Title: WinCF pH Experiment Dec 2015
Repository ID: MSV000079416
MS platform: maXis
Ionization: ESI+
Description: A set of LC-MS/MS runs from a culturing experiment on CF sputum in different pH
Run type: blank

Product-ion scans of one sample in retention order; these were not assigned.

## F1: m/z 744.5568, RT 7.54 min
mz: [164.0037,184.0724,185.0783,308.2906,601.5223,602.5428,603.5364,604.5348,605.5489,606.5607]
intensity: [843,10000,591,580,703,770,2505,971,2981,1389]

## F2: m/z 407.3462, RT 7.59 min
mz: [184.0718,184.1109,185.0715,249.1870,249.2184,262.1000,264.2673,265.2690,295.1950,405.2631]
intensity: [10000,1199,1151,1475,1232,1086,5156,2673,1490,1848]

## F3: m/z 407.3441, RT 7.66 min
mz: [109.1024,124.9988,184.0740,185.0742,206.1934,264.2677,295.1904,331.2139,405.2448,405.2955]
intensity: [1783,2817,10000,2145,1835,8115,2041,2559,2196,1835]

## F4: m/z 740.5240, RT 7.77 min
mz: [133.0617,164.0069,184.0718,185.0722,186.0785,263.2563,310.3101,599.5119,601.5140,603.5303]
intensity: [1455,2003,10000,2432,1781,1301,1182,3098,2123,2910]

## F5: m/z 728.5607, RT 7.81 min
mz: [121.1009,164.0062,184.0721,185.0734,250.2331,337.2719,339.2874,392.2938,589.5517,666.4814]
intensity: [519,512,10000,892,526,2220,1328,706,623,512]

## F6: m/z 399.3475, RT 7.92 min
mz: [124.0942,184.0714,265.2681,302.1945,319.1929,323.2239,337.2043,338.2137,339.2224,340.2166]
intensity: [1820,10000,1720,1795,3116,1745,3615,2966,1745,2070]

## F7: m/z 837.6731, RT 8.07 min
mz: [184.0728,185.0768,186.0763,204.0901,345.2489,366.1276,577.5234,579.4853,579.5360,580.5701]
intensity: [10000,1635,1026,1387,789,800,2131,857,2300,834]

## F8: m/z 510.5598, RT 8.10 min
mz: [131.1154,153.1289,258.2801,283.3229,286.3189,319.2016,350.7557,447.3105,493.5586,510.5615]
intensity: [1201,1149,1891,989,1696,1255,1219,1131,1060,10000]

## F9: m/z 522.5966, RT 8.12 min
mz: [184.0722,196.1173,200.0791,218.1038,339.2208,339.3783,407.2701,451.4286,452.2444,522.5929]
intensity: [1159,737,986,682,975,780,672,759,748,10000]

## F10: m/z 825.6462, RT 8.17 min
mz: [105.1114,165.1206,184.0719,186.0744,366.1358,632.6531,810.6766,811.6852,822.6171,823.6640]
intensity: [1351,1311,10000,1230,2258,2017,1572,1250,1149,1210]

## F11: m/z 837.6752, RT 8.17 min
mz: [184.0721,185.0748,186.0759,204.0806,513.1954,577.5137,578.5209,579.5272,836.0390,837.6634]
intensity: [10000,1741,3276,1638,1001,1627,1013,1251,1240,1138]

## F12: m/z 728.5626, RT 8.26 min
mz: [123.1240,184.0717,185.0758,307.2911,337.2744,338.2798,339.2881,340.2941,392.2875,586.5061]
intensity: [287,10000,630,253,1020,417,1174,390,500,287]

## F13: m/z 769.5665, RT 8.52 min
mz: [165.0107,184.0719,185.0699,194.9998,625.5240,627.5353,710.5355,760.5768,766.5234,766.5722]
intensity: [898,10000,806,885,872,1163,978,859,1044,1466]

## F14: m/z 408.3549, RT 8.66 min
mz: [104.1071,121.1032,135.1221,150.0719,184.0716,264.2675,265.2721,355.7400,375.2038,387.7836]
intensity: [880,1941,922,950,10000,4734,2444,964,894,992]

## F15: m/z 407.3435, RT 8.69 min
mz: [151.1511,153.8677,166.0902,184.0718,186.0744,264.2662,265.3315,338.1786,339.2249,405.2910]
intensity: [970,956,1030,10000,912,2942,1235,970,970,2485]

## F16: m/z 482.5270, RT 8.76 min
mz: [179.0694,181.0914,254.2839,258.2758,286.3084,312.3287,465.5274,480.4805,480.5482,482.5280]
intensity: [1177,1143,2017,1143,1210,1395,1395,1109,10000,5562]

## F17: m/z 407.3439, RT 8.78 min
mz: [125.0023,136.0872,184.0709,184.1178,185.0728,264.2635,265.2674,308.2371,405.2604,405.2948]
intensity: [1173,1098,10000,1233,1128,7563,1970,1143,1354,2512]

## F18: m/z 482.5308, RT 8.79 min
mz: [138.1403,143.0831,227.2311,254.2786,268.0357,280.2592,372.2825,464.5136,480.5502,482.5304]
intensity: [1136,822,972,1973,1076,1300,837,1285,10000,6831]

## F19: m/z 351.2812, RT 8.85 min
mz: [113.0555,118.1052,142.9572,184.0718,184.1108,185.0762,228.1729,229.1499,252.0791,264.2683]
intensity: [1025,1094,1042,10000,1060,1521,1128,1196,1316,6733]

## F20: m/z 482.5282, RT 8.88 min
mz: [228.2690,240.2718,242.2814,258.2741,283.2524,312.3272,339.2833,464.5210,480.5482,482.5266]
intensity: [842,870,828,1978,954,2006,1444,1277,9971,10000]

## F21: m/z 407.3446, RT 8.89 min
mz: [184.0716,185.0785,264.2665,265.2704,284.2939,324.1752,326.2329,359.1824,391.3694,405.2928]
intensity: [10000,1133,5034,2032,1187,1169,1169,1187,1115,2715]

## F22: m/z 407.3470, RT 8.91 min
mz: [96.0821,184.0712,185.0734,195.1278,251.2374,264.2663,325.1784,360.3296,405.2553,405.2997]
intensity: [1216,10000,1765,1785,1157,3430,1216,1157,1941,2627]

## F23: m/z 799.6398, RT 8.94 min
mz: [125.0040,184.0732,184.1015,185.0742,403.3090,655.5521,661.6093,796.5348,796.6089,797.6254]
intensity: [511,10000,858,519,464,480,968,441,865,669]

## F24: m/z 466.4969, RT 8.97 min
mz: [129.1403,163.1469,217.0748,242.2405,242.2816,252.2339,256.2722,287.3128,309.1840,466.4951]
intensity: [967,1019,984,984,1053,950,1053,898,1071,10000]

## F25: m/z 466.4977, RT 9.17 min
mz: [95.0811,155.0155,173.1341,214.2138,227.1949,290.1999,304.2020,327.3612,463.4698,466.4977]
intensity: [1204,1011,1592,1226,1011,1635,1312,1226,1032,10000]

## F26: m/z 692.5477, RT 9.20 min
mz: [104.1069,184.0741,211.1986,245.0680,268.2535,286.3117,299.2536,325.3141,551.4945,553.5403]
intensity: [1398,10000,1313,1187,1271,1547,1547,1377,1694,1250]

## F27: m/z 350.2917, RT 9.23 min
mz: [95.0889,111.1298,113.0492,121.1044,184.0715,230.1405,231.1433,264.2669,270.3121,348.2581]
intensity: [1864,1949,2090,2006,6978,10000,3701,4492,2006,2090]

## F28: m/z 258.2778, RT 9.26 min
mz: [130.0636,147.0689,158.0832,163.0986,172.0244,175.0616,176.0676,187.1144,188.0710,189.0746]
intensity: [453,814,665,446,594,10000,1486,460,2744,962]

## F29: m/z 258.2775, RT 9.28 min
mz: [93.0645,105.0523,146.0627,147.0664,172.0686,175.0616,176.0705,186.0517,188.0676,189.0776]
intensity: [548,590,928,1088,582,10000,1054,708,2134,725]

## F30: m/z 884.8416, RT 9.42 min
mz: [153.0648,184.0730,283.0180,494.5652,495.5685,496.5682,497.5688]
intensity: [202,514,804,10000,5596,1069,254]

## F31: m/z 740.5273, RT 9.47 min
mz: [109.1023,164.0061,184.0719,185.0725,186.0748,413.2625,559.4745,599.5032,600.5098,603.5355]
intensity: [1107,1323,10000,1128,998,825,1714,3601,1421,6553]

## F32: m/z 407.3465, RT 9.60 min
mz: [122.1026,124.0920,184.0729,194.1209,264.2670,265.2738,277.7060,343.2310,347.2831,405.3262]
intensity: [1177,1109,10000,1177,4119,1495,1042,1126,1042,1126]

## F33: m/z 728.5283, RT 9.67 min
mz: [146.9820,184.0719,185.0769,337.2763,339.2880,392.2936,542.4899,666.4786,669.4495,670.4484]
intensity: [595,10000,551,1310,1088,671,958,591,580,504]

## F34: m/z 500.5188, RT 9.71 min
mz: [109.1044,207.2194,244.1355,244.3033,255.2898,273.3203,497.5058,497.5755,498.5703,500.5157]
intensity: [1127,1331,1146,1127,1349,1146,1202,5488,2847,10000]

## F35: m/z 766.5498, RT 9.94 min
mz: [164.0077,184.0721,185.0757,186.0778,260.1628,261.1684,494.5677,625.5219,627.5345,628.5370]
intensity: [2235,10000,1937,1301,6948,1249,980,1126,2036,898]

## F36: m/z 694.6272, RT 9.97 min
mz: [115.1170,121.1051,139.0856,184.0719,295.1478,490.5062,510.5559,550.4973,691.7853,694.6271]
intensity: [1737,1626,1871,5122,1648,1448,2139,1893,2205,10000]

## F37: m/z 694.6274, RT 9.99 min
mz: [136.1243,184.0694,192.1290,337.2684,340.3091,487.3373,550.4926,551.4934,691.7976,694.6298]
intensity: [1715,5630,1570,1545,1691,1619,1643,1908,2803,10000]

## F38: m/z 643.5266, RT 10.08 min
mz: [135.0919,150.0985,282.2762,286.3084,509.5455,509.6748,510.5649,553.4167,596.2378,643.5295]
intensity: [1209,1190,1362,2227,2207,1421,2323,1248,1209,10000]

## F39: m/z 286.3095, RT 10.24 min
mz: [137.0606,162.0491,165.1025,175.0632,177.0718,186.0530,186.0850,188.0704,198.1520,227.1109]
intensity: [2629,2214,2976,10000,2629,5815,2561,3806,2388,2527]

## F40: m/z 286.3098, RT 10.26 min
mz: [106.0427,110.0803,119.0662,146.0603,153.1238,175.0641,186.0526,188.0658,227.0880,268.2698]
intensity: [5122,4011,3828,8950,3950,9937,10000,5864,3950,4260]

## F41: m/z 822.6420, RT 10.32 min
mz: [184.0724,305.3221,494.5676,575.5344,677.6124,757.5461,761.5649,820.6035,820.6832,822.6459]
intensity: [10000,1515,2161,1470,1559,1715,2094,1581,1626,4521]

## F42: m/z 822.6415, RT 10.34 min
mz: [184.0712,208.0904,226.9532,494.5715,494.9023,508.5456,538.5878,697.4692,756.5568,822.6394]
intensity: [10000,1333,1656,2444,1555,1959,1959,1555,2162,4060]

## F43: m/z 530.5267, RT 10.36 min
mz: [118.0899,125.0800,137.1606,149.0481,175.1434,249.1051,418.3690,443.3932,515.4578,530.5276]
intensity: [731,743,718,816,706,767,743,840,718,10000]

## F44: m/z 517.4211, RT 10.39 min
mz: [109.1000,124.0867,282.3194,293.0410,347.2492,514.5440,515.4054,515.4528,515.5303,517.4211]
intensity: [4558,8384,5513,4485,5293,7500,4558,8530,4854,10000]

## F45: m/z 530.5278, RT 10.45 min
mz: [132.1074,149.1348,241.2154,258.2683,273.1895,434.9830,527.4930,528.5519,528.6442,530.5280]
intensity: [605,613,555,555,706,588,681,1908,538,10000]

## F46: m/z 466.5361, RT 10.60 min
mz: [125.1350,142.0863,249.2624,272.3044,302.0806,343.2112,402.3311,451.3407,464.4827,466.5309]
intensity: [1649,1289,1311,1375,1311,1332,1332,1268,1268,10000]

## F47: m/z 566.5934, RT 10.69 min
mz: [254.2820,282.3148,283.3158,300.2917,464.5156,520.5779,521.5812,548.5786,549.5762,564.6025]
intensity: [1689,10000,2194,2275,1853,6265,2861,1566,2302,1975]

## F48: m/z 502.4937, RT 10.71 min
mz: [105.0702,123.1103,195.0158,375.1943,377.1490,457.2664,498.1424,499.4108,500.5168,500.5852]
intensity: [1287,1221,974,1271,941,957,1139,2278,10000,974]

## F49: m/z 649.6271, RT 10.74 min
mz: [167.0937,252.2658,264.2660,265.2676,282.2755,612.5974,631.6202,634.6133,646.6178,647.6292]
intensity: [547,1239,10000,2076,3298,620,519,564,893,519]

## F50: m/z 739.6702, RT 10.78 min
mz: [164.0084,184.0702,185.0749,232.1264,258.1514,260.1624,261.1662,480.5124,481.5127,597.4879]
intensity: [2006,1489,539,657,573,10000,2489,1000,579,573]

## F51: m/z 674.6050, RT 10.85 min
mz: [149.0273,166.0963,232.9115,480.5022,614.5201,656.6185,671.6205,672.6110,672.7557,674.6073]
intensity: [1014,1652,1102,1130,1188,1333,2231,1710,1160,10000]

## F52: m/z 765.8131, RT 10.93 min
mz: [164.0087,184.0717,185.0733,260.1630,286.1783,288.1932,341.2996,480.5116,481.5156,627.5359]
intensity: [2078,3308,1240,6304,1162,2581,1196,10000,6147,2067]

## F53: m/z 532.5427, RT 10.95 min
mz: [148.0324,164.1505,251.1350,254.0987,269.0343,335.2657,467.3144,529.5607,530.5225,532.5455]
intensity: [1576,1978,1604,1891,2035,1661,2148,2722,4412,10000]

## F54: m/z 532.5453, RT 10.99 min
mz: [124.0867,166.1054,184.0623,247.2138,480.5199,489.4199,529.4492,529.5493,530.5278,532.5423]
intensity: [1300,2028,1144,1074,1127,1230,2097,1750,1421,10000]

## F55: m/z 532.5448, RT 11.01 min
mz: [293.1330,306.2996,324.3717,492.1324,508.2888,529.4206,529.4639,529.5428,530.4778,532.5458]
intensity: [1278,1320,1299,1257,1340,1835,1711,1835,1526,10000]

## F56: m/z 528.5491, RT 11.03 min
mz: [238.1190,255.2857,268.2980,283.1251,283.3097,300.2861,481.5116,525.5743,526.5840,528.5504]
intensity: [1268,1902,1451,1350,2454,1514,3130,6216,3333,10000]

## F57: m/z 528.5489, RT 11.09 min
mz: [200.1180,226.2485,240.2645,255.2842,358.3380,480.5160,525.5811,525.6325,526.5831,528.5468]
intensity: [1659,2051,2235,1890,1705,1981,4907,2166,6543,10000]

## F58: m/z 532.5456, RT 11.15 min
mz: [111.0923,151.1480,181.0946,240.2719,445.4021,452.2035,529.4622,529.5563,530.5001,532.5451]
intensity: [2046,1815,2075,1787,1815,1989,2737,2795,2247,10000]

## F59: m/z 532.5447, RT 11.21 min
mz: [266.2971,268.3008,485.4303,485.4698,506.5605,529.5078,529.5483,530.4686,530.5612,532.5447]
intensity: [1565,1403,1511,1241,1456,1295,2158,1456,1456,10000]

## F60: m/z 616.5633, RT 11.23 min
mz: [124.0921,161.0866,188.0974,211.0833,262.2495,598.5539,613.5622,614.5652,614.5765,616.5659]
intensity: [1044,645,538,930,791,547,1011,1469,693,10000]

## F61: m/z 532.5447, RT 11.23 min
mz: [122.0346,142.9407,149.0241,189.1294,261.1772,284.2781,418.4551,529.5484,530.5558,532.5477]
intensity: [1025,1039,995,938,1068,981,1068,2786,1097,10000]

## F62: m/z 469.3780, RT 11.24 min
mz: [111.1152,240.2654,241.2699,254.2847,287.1812,296.3325,466.5066,467.2311,467.5073,469.3790]
intensity: [4858,7958,5421,5633,5984,7884,6267,5421,6830,10000]

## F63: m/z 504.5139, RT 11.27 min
mz: [124.0856,221.1211,222.0799,256.3022,268.2941,270.3194,345.2234,501.5215,502.4324,504.5157]
intensity: [551,647,567,991,958,791,583,1238,1110,10000]

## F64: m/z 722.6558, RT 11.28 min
mz: [184.0708,264.2677,361.2677,542.4886,627.5280,666.4872,681.4976,719.8166,720.6838,722.6626]
intensity: [10000,2271,3997,1943,2052,3843,2140,2030,2292,3755]

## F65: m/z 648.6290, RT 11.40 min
mz: [252.2698,262.2533,263.2547,264.2649,265.2722,280.2580,282.2804,345.2043,538.5891,646.6324]
intensity: [1471,4934,3757,10000,2598,2059,2288,1602,1584,2566]

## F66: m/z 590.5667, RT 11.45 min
mz: [132.1054,258.9690,264.2671,309.3356,310.3095,345.1351,405.1561,587.5428,588.5414,590.5646]
intensity: [1298,1426,3213,1277,1383,1298,1277,3022,4170,10000]

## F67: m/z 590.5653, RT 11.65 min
mz: [123.0798,195.0874,212.0922,268.2893,284.2913,325.3787,327.3425,587.5438,588.5466,590.5598]
intensity: [1714,1948,1637,1714,2700,1818,2520,2598,2285,10000]

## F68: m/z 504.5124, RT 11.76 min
mz: [124.0852,149.1371,238.2570,256.2961,301.1582,326.3438,485.2591,501.4902,502.4671,504.5140]
intensity: [1005,622,851,611,666,622,633,688,862,10000]

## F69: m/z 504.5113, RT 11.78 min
mz: [124.0872,127.0833,137.1371,153.1062,176.0644,256.2968,278.1425,451.3898,477.5154,504.5099]
intensity: [1112,703,766,808,1196,871,682,871,808,10000]

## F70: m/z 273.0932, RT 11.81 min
mz: [107.0893,125.1305,132.0822,134.1003,146.0590,148.0819,175.0618,188.0692,230.1386,231.1396]
intensity: [1512,1351,1411,1271,1392,3750,3125,1653,10000,1976]

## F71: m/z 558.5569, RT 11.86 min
mz: [124.0828,188.1185,254.2888,259.2907,331.2962,384.2084,516.5085,551.2990,556.5786,558.5573]
intensity: [1271,1420,1271,1293,1334,1208,2500,1313,1547,10000]

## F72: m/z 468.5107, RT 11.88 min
mz: [199.0005,227.2621,228.0764,228.2295,254.2779,258.2723,288.1745,451.5040,466.5327,468.5115]
intensity: [1182,1132,1132,1182,2179,1436,1081,1385,10000,3413]

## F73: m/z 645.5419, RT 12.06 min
mz: [109.0981,124.0853,149.0191,258.2713,262.2544,264.2695,536.5578,643.4935,643.5421,645.5428]
intensity: [1093,1193,1193,1160,1647,1143,1445,1227,1177,10000]

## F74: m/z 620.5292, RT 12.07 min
mz: [165.0873,264.2649,265.2769,282.3096,510.5627,520.5923,616.6464,617.5731,618.5953,620.5302]
intensity: [2329,6674,2516,2577,3042,2918,2390,2732,10000,6084]

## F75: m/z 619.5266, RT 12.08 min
mz: [124.0889,127.1465,155.1426,264.2703,284.2887,325.3250,616.5718,617.5879,617.6423,619.5290]
intensity: [2988,1536,1515,2117,2137,1971,1743,1805,2117,10000]

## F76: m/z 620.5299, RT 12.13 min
mz: [133.0894,256.2609,264.2676,282.3143,286.3019,444.9314,492.5431,617.4681,618.6014,620.5331]
intensity: [1772,2500,4870,4583,2005,1823,2031,2318,10000,7213]

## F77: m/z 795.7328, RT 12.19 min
mz: [149.1344,171.1413,184.0743,258.1454,260.1632,261.1645,262.1684,284.3001,536.5766,602.5397]
intensity: [385,373,653,1096,10000,1207,449,449,478,501]

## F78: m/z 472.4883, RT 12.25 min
mz: [107.0832,124.0865,145.1307,163.9986,197.1517,203.1758,249.1180,362.4261,467.0849,472.4855]
intensity: [891,1042,936,815,891,861,1238,831,846,10000]

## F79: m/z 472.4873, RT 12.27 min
mz: [125.1349,134.0910,157.0849,161.0284,172.1249,197.0734,218.9767,361.2649,470.4019,472.4865]
intensity: [870,923,884,709,1299,709,776,776,950,10000]

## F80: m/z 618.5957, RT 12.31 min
mz: [124.0850,125.0690,158.9613,161.0887,260.1655,292.3029,300.2913,335.2231,352.3575,618.6014]
intensity: [2313,1250,1231,1306,1231,1324,1306,1288,1231,10000]

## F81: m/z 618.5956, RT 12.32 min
mz: [120.9869,124.0872,133.0822,256.2619,262.2539,286.3047,570.4507,575.4565,616.5763,618.5975]
intensity: [1401,2263,1337,1853,1401,1573,1337,1509,1940,10000]

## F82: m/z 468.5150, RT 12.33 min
mz: [188.0669,227.2588,240.2723,244.2597,254.2833,258.2824,363.1447,466.4994,466.5309,468.5093]
intensity: [1432,2114,1498,2026,1873,1432,1608,2489,2556,10000]

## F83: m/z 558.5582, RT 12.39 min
mz: [148.9852,249.1931,280.1627,306.2198,375.3496,517.5204,527.5563,556.5448,556.5904,558.5593]
intensity: [1094,1110,1062,1204,1078,1410,1014,1188,1268,10000]

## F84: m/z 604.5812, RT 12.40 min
mz: [148.9391,196.1369,216.9165,264.2733,284.2956,433.3670,482.5424,601.5118,602.5112,604.5828]
intensity: [1844,2034,2671,2529,3145,1560,2505,1891,1584,10000]

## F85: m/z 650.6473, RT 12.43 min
mz: [252.2698,264.2689,265.2713,266.2800,282.2794,284.2921,536.5797,632.6336,647.6315,648.6230]
intensity: [793,10000,2942,694,1790,699,812,472,444,666]

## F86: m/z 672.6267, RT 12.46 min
mz: [121.0680,264.2704,272.1969,287.2646,510.5622,537.5815,604.5356,668.6531,670.4637,672.6239]
intensity: [1035,1471,1362,845,1294,831,940,858,913,10000]

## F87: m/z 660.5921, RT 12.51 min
mz: [97.1058,109.1045,121.0616,123.0909,124.0864,242.0312,264.2639,321.2009,658.5751,660.5894]
intensity: [1604,1384,1428,2153,2791,1472,2769,1362,1912,10000]

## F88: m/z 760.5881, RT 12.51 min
mz: [184.0726,185.0748,481.3358,574.4667,671.3655,757.5560,757.6058,757.6444,758.6658,760.5862]
intensity: [10000,1398,685,751,685,938,1163,816,676,1473]

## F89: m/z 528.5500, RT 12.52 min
mz: [162.0899,201.1127,255.2885,269.3054,286.3055,297.2766,436.2485,525.6084,526.6026,528.5508]
intensity: [1677,1426,2222,2096,1908,1342,1321,7065,1761,10000]

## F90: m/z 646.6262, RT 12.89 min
mz: [124.0869,223.0277,252.2639,264.2669,265.2655,282.2775,292.2972,366.3981,454.5121,646.6243]
intensity: [555,589,1213,10000,877,1604,1528,493,521,1885]

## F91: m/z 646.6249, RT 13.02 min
mz: [113.1418,125.0964,252.2671,264.2665,282.2765,427.2709,571.5948,632.6316,644.6134,646.6239]
intensity: [715,648,1266,10000,2329,638,754,734,1111,3025]

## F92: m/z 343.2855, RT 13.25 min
mz: [122.1049,123.1174,129.1403,184.0726,240.2309,241.2344,264.2670,299.1852,301.1139,307.2505]
intensity: [1504,1147,1372,2800,10000,2048,4155,1147,1278,1542]

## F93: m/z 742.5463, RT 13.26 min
mz: [146.9798,164.0073,184.0725,601.5166,602.5173,603.5338,604.5377,605.5431,682.4567,725.5516]
intensity: [551,1565,10000,1097,1559,1248,873,853,629,878]

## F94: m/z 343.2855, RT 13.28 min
mz: [133.9299,163.0731,184.0722,195.0609,240.2301,241.2332,264.2634,265.2651,285.3003,324.0927]
intensity: [1169,974,6753,1006,10000,1169,5698,958,1055,958]

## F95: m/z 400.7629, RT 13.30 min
mz: [184.0716,247.2386,256.0020,264.2659,270.0117,293.1500,331.2174,339.2185,362.7568,379.7548]
intensity: [10000,1272,1035,1225,1216,2374,1045,1415,1073,1329]

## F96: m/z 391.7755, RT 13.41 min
mz: [162.9469,248.1418,264.2667,265.2719,362.2559,362.7623,371.2623,371.7654,372.2696,380.2652]
intensity: [3650,2291,3923,2681,10000,7827,4778,5591,2485,3728]

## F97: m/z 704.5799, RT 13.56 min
mz: [124.9992,184.0713,184.0944,185.0786,265.2664,359.9586,433.8553,464.3687,538.9174,603.9805]
intensity: [925,10000,998,2123,1089,1089,925,1324,1071,962]

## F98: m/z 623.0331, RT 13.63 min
mz: [212.0112,276.8352,308.9880,370.8186,394.0440,405.9193,540.0129,545.0694,621.2158,623.0303]
intensity: [2071,1993,2422,2266,2071,2149,2578,2031,2031,10000]

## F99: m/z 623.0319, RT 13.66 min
mz: [342.2518,344.9823,345.4108,345.9282,378.9165,396.9022,414.7783,429.8522,442.4102,623.0335]
intensity: [5714,5511,5613,6631,6834,5917,5304,6327,7346,10000]
